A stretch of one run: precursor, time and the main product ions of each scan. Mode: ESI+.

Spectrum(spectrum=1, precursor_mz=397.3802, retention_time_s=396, m_z=np.array([195.0358,371.0568,389.0647]), I=np.array([999,156,59]))

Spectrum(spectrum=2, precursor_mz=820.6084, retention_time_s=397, m_z=np.array([184.0740,478.3351,496.3427,577.5250,760.5878,761.5949,762.5946,820.6142]), I=np.array([999,21,29,25,195,24,191,319]))

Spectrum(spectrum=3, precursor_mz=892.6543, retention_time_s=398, m_z=np.array([184.0730,673.5211,797.5143,834.6042,856.5840,892.6631]), I=np.array([130,74,50,999,402,21]))

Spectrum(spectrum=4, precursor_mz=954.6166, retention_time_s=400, m_z=np.array([184.0721,760.5880,860.6205,954.6185]), I=np.array([110,999,157,244]))

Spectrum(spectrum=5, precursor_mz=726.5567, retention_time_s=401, m_z=np.array([158.1078,176.1492,204.1833,279.2711,337.2654,361.2770,362.2765,363.2793,364.2572,364.2774,365.2558,365.2749,366.2668,585.5272]), I=np.array([22,23,25,30,22,78,353,181,56,34,130,34,77,999]))

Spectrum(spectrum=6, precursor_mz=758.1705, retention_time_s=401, m_z=np.array([184.0727,361.2769,362.2777,363.2801,364.2610,365.2641,585.5254,726.5402]), I=np.array([999,51,112,52,35,51,283,638]))

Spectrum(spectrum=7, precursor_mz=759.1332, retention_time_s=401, m_z=np.array([184.0726,185.0762,585.5222,726.5408,757.6276]), I=np.array([999,51,80,221,145]))

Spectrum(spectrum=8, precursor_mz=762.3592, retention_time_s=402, m_z=np.array([184.0730,185.0760,186.0774,760.1829]), I=np.array([999,312,113,64]))

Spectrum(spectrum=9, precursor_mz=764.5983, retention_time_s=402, m_z=np.array([184.0732,185.0764,186.0778,187.0802,579.5367,761.5919,762.1841,762.5956,764.6001]), I=np.array([311,114,82,13,165,29,9,406,999]))

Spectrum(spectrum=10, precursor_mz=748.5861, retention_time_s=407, m_z=np.array([184.0733,252.2690,264.2694,282.2797,518.5190,530.5280,532.5396,548.5405,566.5533,710.5938,728.6041,748.5880]), I=np.array([226,22,154,25,23,88,27,303,21,999,197,599]))

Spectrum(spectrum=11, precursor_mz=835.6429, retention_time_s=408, m_z=np.array([184.0734,185.0765,832.9639]), I=np.array([999,117,49]))

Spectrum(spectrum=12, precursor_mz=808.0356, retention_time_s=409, m_z=np.array([184.0740,185.0760,603.5416,625.5206,627.5928,749.5018,749.5231,786.5552,786.5972,787.6031,787.6633,788.2216,788.5891,788.6158,788.6434,789.6598]), I=np.array([999,135,30,88,26,94,62,51,644,811,25,36,22,115,58,51]))

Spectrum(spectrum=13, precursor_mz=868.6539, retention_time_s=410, m_z=np.array([184.0739,810.6031,814.6154,868.6557]), I=np.array([130,999,90,161]))

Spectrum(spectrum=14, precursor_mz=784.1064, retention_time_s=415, m_z=np.array([184.0740,185.0766,299.0643,301.0613,344.9778,415.0432,417.0381,503.1078,505.1045,519.1423,520.5134,521.1352,536.1672,538.1625,724.4843]), I=np.array([999,94,181,58,24,42,31,50,25,45,22,51,168,141,26]))

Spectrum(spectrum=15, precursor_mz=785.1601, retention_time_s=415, m_z=np.array([184.0741,185.0770,538.1597,628.5350,783.5789]), I=np.array([935,86,33,33,999]))

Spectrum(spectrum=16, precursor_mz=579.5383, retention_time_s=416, m_z=np.array([57.0721,81.0725,109.1010,139.0756,165.0903,193.0893,217.0188,253.2533,289.2900,307.3010,401.3415,417.3767,427.3590,429.3735,445.3677,445.3951,577.7034,579.5372]), I=np.array([7,7,12,7,12,8,37,13,19,18,11,12,17,168,123,17,11,999]))

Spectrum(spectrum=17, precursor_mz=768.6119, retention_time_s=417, m_z=np.array([341.3077,627.5369,720.5945,750.5486]), I=np.array([135,999,45,25]))

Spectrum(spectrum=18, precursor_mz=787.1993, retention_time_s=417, m_z=np.array([184.0744,185.0769,341.3080,627.5384,768.5614,785.1172]), I=np.array([999,112,79,378,70,51]))

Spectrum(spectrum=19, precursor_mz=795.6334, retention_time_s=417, m_z=np.array([184.0742,185.0773,654.5540,786.6021,787.6096]), I=np.array([628,66,61,275,999]))

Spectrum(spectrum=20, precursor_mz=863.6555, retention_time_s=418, m_z=np.array([184.0736,789.4775,811.6121,820.6213,848.6187]), I=np.array([315,37,80,922,999]))

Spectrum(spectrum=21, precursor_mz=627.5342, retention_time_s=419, m_z=np.array([341.3061,498.1493,557.1630,614.2345,616.1783,627.5370]), I=np.array([119,44,158,26,999,932]))

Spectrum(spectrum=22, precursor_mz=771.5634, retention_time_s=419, m_z=np.array([184.0732,603.5372,630.5491,744.5699,771.5634]), I=np.array([142,999,84,548,88]))

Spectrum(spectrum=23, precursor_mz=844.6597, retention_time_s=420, m_z=np.array([184.0733,649.5178,773.5069,774.6059,786.6038,832.5858]), I=np.array([133,116,124,25,999,449]))

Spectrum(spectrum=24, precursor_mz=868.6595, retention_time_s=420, m_z=np.array([184.0733,786.6039,810.6041,832.5839,844.6378,868.6565]), I=np.array([131,333,999,23,113,246]))

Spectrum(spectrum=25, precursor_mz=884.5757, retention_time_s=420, m_z=np.array([184.0736,786.5999,810.6047,868.5818,868.6560,884.5716]), I=np.array([72,42,999,22,154,300]))

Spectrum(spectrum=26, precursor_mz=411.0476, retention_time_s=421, m_z=np.array([195.0361,217.0184,237.0838,411.0441]), I=np.array([999,578,295,24]))

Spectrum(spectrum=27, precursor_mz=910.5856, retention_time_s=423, m_z=np.array([184.0739,630.5590,652.5387,775.5375,776.5320,835.6070,836.6219,910.5865]), I=np.array([50,26,133,21,138,999,29,415]))

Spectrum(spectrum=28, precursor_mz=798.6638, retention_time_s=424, m_z=np.array([184.0741,185.0768,746.6080,796.6217]), I=np.array([244,22,201,999]))

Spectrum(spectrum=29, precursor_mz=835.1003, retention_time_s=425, m_z=np.array([184.0737,629.5508,651.5332,652.5372,775.5273,776.5284,800.6214,824.6218]), I=np.array([320,44,224,51,248,70,80,999]))

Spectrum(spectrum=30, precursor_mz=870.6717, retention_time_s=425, m_z=np.array([184.0735,651.5339,775.5289,812.6201,824.6234,834.6033,835.6058,870.6727]), I=np.array([126,46,49,999,25,334,110,221]))

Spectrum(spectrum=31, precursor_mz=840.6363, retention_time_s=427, m_z=np.array([184.0735,185.0764,186.0772,524.3738,653.5543,782.5743,836.6182,840.6337]), I=np.array([417,37,32,16,11,15,522,999]))

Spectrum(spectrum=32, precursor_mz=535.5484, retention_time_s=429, m_z=np.array([252.2698,253.2723,264.2697,265.2730,270.2810,271.2850,282.2810,283.2841,505.5186,517.5160]), I=np.array([92,88,916,999,21,21,130,144,70,233]))

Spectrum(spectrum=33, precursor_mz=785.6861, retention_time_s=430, m_z=np.array([146.9816,184.0738,385.2757,392.2925,579.5356,580.5386,601.5157,602.5209,635.5457,725.5095,726.5149,767.6440,776.5615,783.1395]), I=np.array([58,999,101,47,20,121,52,283,27,59,509,47,239,75]))

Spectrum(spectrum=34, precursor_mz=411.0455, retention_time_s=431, m_z=np.array([195.0354,217.0178,237.0844,411.0477]), I=np.array([999,976,345,150]))

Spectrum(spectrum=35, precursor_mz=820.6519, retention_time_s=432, m_z=np.array([184.0735,579.5366,601.5203,725.5095,762.6028,784.5865]), I=np.array([195,28,54,86,999,452]))

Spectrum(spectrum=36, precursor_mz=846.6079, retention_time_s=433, m_z=np.array([184.0735,762.6035,788.6185,820.6237]), I=np.array([120,98,999,57]))

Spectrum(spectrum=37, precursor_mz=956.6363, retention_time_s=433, m_z=np.array([184.0735,762.6023,788.6202,846.6667,956.6346]), I=np.array([176,999,763,125,311]))

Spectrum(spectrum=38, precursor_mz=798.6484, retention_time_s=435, m_z=np.array([184.0739,185.0772,796.6252]), I=np.array([462,53,999]))

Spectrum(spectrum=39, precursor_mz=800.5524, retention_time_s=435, m_z=np.array([184.0739,185.0764,504.3449,757.5190,788.6199,789.6254,790.6271,796.6230,797.6315,798.6358,800.5515]), I=np.array([594,22,24,29,121,128,41,166,25,999,53]))

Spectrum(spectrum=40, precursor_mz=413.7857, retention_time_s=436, m_z=np.array([57.0690,124.9960,163.0140,321.2089,321.2307,322.2076,323.2318,339.2238,341.2366]), I=np.array([92,23,104,999,164,182,219,918,112]))

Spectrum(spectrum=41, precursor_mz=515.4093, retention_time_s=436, m_z=np.array([143.0166,163.0156,312.0209,321.2094,323.2200,323.2358,329.2168,339.2247,340.2271,341.2370,341.2513,447.2791,457.1108,504.3289,506.3593,506.3911,507.3730,515.4170]), I=np.array([270,97,39,601,40,80,283,833,48,209,103,47,48,100,999,166,67,373]))

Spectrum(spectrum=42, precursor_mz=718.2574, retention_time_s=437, m_z=np.array([245.2250,261.2206,263.2353,335.2560,337.2742,339.2925,579.5345,599.5047,611.5450,617.5187,634.5408]), I=np.array([20,24,21,46,583,59,999,386,72,303,386]))

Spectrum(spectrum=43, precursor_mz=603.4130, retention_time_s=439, m_z=np.array([159.0805,187.1068,193.0439,215.1402,223.0542,241.0692,264.2668,279.1173,287.0244,493.1836,549.2283,549.2548]), I=np.array([142,44,135,193,468,213,184,658,109,36,184,999]))

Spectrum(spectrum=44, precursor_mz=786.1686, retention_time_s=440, m_z=np.array([184.0734,613.5576,726.5142,754.5771,767.6463,784.1162]), I=np.array([999,49,20,40,29,27]))

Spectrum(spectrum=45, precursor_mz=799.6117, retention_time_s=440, m_z=np.array([184.0731,658.5814,785.6531,786.6024,788.6161]), I=np.array([273,22,175,999,150]))

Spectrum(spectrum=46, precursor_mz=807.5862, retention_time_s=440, m_z=np.array([184.0727,185.0767,504.3464,506.3640,605.5505,624.5709,658.5795,666.5948,748.5652,751.5285,785.6622,786.6003,788.6165,789.6229,799.5533,799.6472,805.0266]), I=np.array([467,45,165,111,63,172,42,38,304,59,102,549,365,24,79,999,23]))

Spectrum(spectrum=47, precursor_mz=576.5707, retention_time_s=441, m_z=np.array([147.1191,161.1315,179.1797,189.1677,195.0356,195.1218,264.2686,282.2773,369.3191,369.3529,377.3302,536.5386,537.4417,554.4536,554.4831,554.5503,558.5635,576.5688]), I=np.array([46,51,28,37,999,71,327,106,27,955,27,81,68,83,76,66,26,811]))

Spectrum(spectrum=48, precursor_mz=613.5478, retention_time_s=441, m_z=np.array([71.0906,195.0364,195.1216,215.1818,243.2094,257.2370,264.2705,282.2797,369.3538,369.3775,546.5589,554.4644,554.5569,576.4019,576.4704,576.5156,576.5740,576.6127]), I=np.array([40,592,155,102,35,36,645,70,805,96,91,203,52,40,53,73,999,80]))

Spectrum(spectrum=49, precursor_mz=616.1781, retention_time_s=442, m_z=np.array([195.0350,195.1248,264.2694,273.2474,282.2769,369.3522,449.0113,498.1553,536.5323,554.4573,557.1667,576.4098,576.5698,613.4077,613.4741,613.5581,613.6020,616.1783]), I=np.array([52,5,48,8,11,106,6,29,8,31,116,7,158,11,11,149,7,999]))

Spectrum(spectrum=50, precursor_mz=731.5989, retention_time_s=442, m_z=np.array([557.1625,576.5729,579.5377,589.5572,590.5593,613.5517,616.1768,694.5415]), I=np.array([43,30,812,84,999,38,451,116]))

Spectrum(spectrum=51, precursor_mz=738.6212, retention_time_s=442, m_z=np.array([264.2693,369.3497,557.1686,558.5594,560.5766,576.5737,579.5356,589.5530,590.5604,613.5623,616.1779,694.5371,731.5791,738.6264]), I=np.array([112,21,30,43,27,41,326,106,999,35,164,55,893,713]))

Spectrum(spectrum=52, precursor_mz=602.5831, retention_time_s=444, m_z=np.array([236.2369,236.2595,252.2662,264.2709,265.2645,282.2794,550.1707,584.5776,584.5988,602.5902]), I=np.array([33,10,89,450,14,57,21,105,27,999]))

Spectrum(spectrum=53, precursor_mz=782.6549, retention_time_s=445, m_z=np.array([184.0738,264.2693,577.5233,584.5787,588.5351,599.5035,602.5886,620.6033,639.5729,641.5797,721.4853,723.4972,764.6426,780.1008,780.5829,782.6575]), I=np.array([897,101,35,62,135,107,225,36,316,106,32,171,538,53,999,243]))

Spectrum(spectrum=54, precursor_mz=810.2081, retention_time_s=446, m_z=np.array([184.0739,605.5526,616.1787,627.5339,751.5264,764.6408,782.5718,808.0425,810.2084]), I=np.array([311,43,957,132,195,21,254,31,999]))

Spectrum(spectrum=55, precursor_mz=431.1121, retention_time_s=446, m_z=np.array([116.9676,195.0356,217.0182,237.0833,347.2269,411.0471,427.2513,431.1157]), I=np.array([42,572,277,999,34,58,66,61]))

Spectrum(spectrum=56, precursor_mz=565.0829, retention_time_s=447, m_z=np.array([195.0356,264.2685,268.9494,310.9973,329.0067,353.0438,371.0551,548.5418,565.0836]), I=np.array([249,36,28,49,136,30,999,56,62]))

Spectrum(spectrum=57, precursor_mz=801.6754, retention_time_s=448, m_z=np.array([164.0071,184.0729,185.0759,186.0769,264.2680,313.2777,371.0543,372.0586,548.5477,549.4894,584.5244,624.5134,624.5610,624.5985,660.5406,758.5176,799.1239,801.6765]), I=np.array([6,242,56,20,9,6,10,6,9,27,6,6,9,33,28,60,8,999]))

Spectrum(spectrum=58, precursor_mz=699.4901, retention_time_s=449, m_z=np.array([195.0368,217.0181,237.0842,311.2345,337.2761,339.2905,385.2755,579.5365,580.5381,601.5157,649.5171,649.5756,657.1766,666.6430,667.5358,684.5607,684.6462,699.4951]), I=np.array([196,23,115,40,52,514,93,198,22,219,48,89,79,36,96,458,81,999]))

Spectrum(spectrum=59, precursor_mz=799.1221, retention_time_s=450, m_z=np.array([184.0736,217.0182,411.0478,587.0574,605.0771,699.4975,776.6194,781.0815]), I=np.array([175,171,315,58,124,41,999,36]))

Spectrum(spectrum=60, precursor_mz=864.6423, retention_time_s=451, m_z=np.array([184.0738,638.5840,762.5797,763.6020,799.6705,806.5757,821.6528,864.6522]), I=np.array([149,67,131,12,56,15,451,999]))

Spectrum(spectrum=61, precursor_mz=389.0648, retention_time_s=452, m_z=np.array([116.9688,134.9789,195.0369,329.0079,371.0562,389.0669]), I=np.array([131,25,999,32,264,70]))

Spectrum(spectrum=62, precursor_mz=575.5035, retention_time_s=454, m_z=np.array([95.0865,195.0362,199.1152,237.2226,239.2384,313.2820,483.3488,483.3896,575.5044]), I=np.array([12,621,23,17,14,20,17,320,999]))

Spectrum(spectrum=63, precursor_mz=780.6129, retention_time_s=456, m_z=np.array([184.0729,294.3171,307.2992,389.3064,392.2936,512.3153,580.5417,597.4899,639.5726,721.5084,762.5847,778.1207]), I=np.array([31,27,27,999,434,65,27,24,753,882,37,31]))

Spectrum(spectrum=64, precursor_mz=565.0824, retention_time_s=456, m_z=np.array([195.0363,237.0833,268.9491,310.9972,329.0084,353.0446,371.0564,431.3825,565.0837]), I=np.array([376,150,22,44,125,22,999,154,63]))

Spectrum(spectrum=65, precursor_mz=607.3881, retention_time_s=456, m_z=np.array([195.0364,237.0854,268.9518,310.9985,329.0084,353.0455,371.0555,431.3788,439.2044,495.2678,551.3308,565.0883,607.3941]), I=np.array([326,44,41,62,161,29,999,83,28,86,60,77,179]))

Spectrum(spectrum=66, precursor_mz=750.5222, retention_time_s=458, m_z=np.array([184.0740,663.4543,685.4384,748.6235]), I=np.array([164,34,152,999]))

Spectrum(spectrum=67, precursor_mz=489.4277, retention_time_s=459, m_z=np.array([163.1116,165.0908,177.0907,191.1054,205.1224,219.1379,261.1862,339.2895,429.3749]), I=np.array([32,209,34,41,34,22,25,111,999]))

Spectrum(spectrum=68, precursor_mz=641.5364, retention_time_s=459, m_z=np.array([263.2375,337.2757,339.2913,545.5002,601.5225,619.5321,636.5568]), I=np.array([28,539,585,22,999,187,357]))

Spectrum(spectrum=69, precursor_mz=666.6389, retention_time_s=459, m_z=np.array([337.2745,339.2899,601.5186,619.5310,636.5579,641.5126,648.6304,666.6412]), I=np.array([45,47,133,26,43,999,79,179]))

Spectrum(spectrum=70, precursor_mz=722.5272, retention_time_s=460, m_z=np.array([59.0635,264.2698,282.2780,300.2902,337.2743,581.5361,601.5195,636.5483,641.5107,641.5797,648.6323,666.4557,666.5112,666.5721,666.6404]), I=np.array([60,24,21,28,24,79,116,31,999,23,243,41,87,25,472]))

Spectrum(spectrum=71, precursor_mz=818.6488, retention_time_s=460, m_z=np.array([184.0735,185.0784,186.0788,581.5497,601.5252,635.1825,636.5577,641.5135,648.6329,666.4756,666.5837,666.6425,722.3821,722.5116,759.5446,759.6254,760.5904,818.6490]), I=np.array([197,18,22,25,19,13,12,186,43,35,10,83,10,392,9,17,155,999]))

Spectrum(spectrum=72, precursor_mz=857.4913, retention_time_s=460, m_z=np.array([184.0734,195.0356,641.5158,666.6407,722.5140,754.5540,760.5831,818.5408,818.6470,857.5011]), I=np.array([97,56,52,42,146,24,119,46,999,87]))

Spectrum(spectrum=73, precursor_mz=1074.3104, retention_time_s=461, m_z=np.array([184.0740,195.0372,359.0353,581.5228,648.6360,722.5084,754.5517,760.5772,760.6028,818.5385,818.6520,857.4652,857.5045,857.5488,857.5971,857.6595,1039.2587,1074.3158]), I=np.array([47,109,36,41,37,121,111,118,59,34,999,52,170,42,150,185,36,423]))

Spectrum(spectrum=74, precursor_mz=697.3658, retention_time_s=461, m_z=np.array([313.2807,337.2810,384.3230,440.3824,448.9982,503.4279,527.4885,531.0046,545.4985,590.5685,601.5199,601.5620,602.5657,619.1788,619.1953,619.5301,619.5991,697.3666]), I=np.array([20,21,31,29,49,21,56,71,27,100,999,41,28,23,29,424,34,227]))

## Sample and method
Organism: Mus musculus
Time: 10.5 months of age
Material: plasma
Method: QTOF positive mode
Treatment: western diet (maternal)
Project: Metabolomics Workbench ST000779 - GNPS - Lipidomics pilot project for mice exposure to bisphenol A and high fat diets
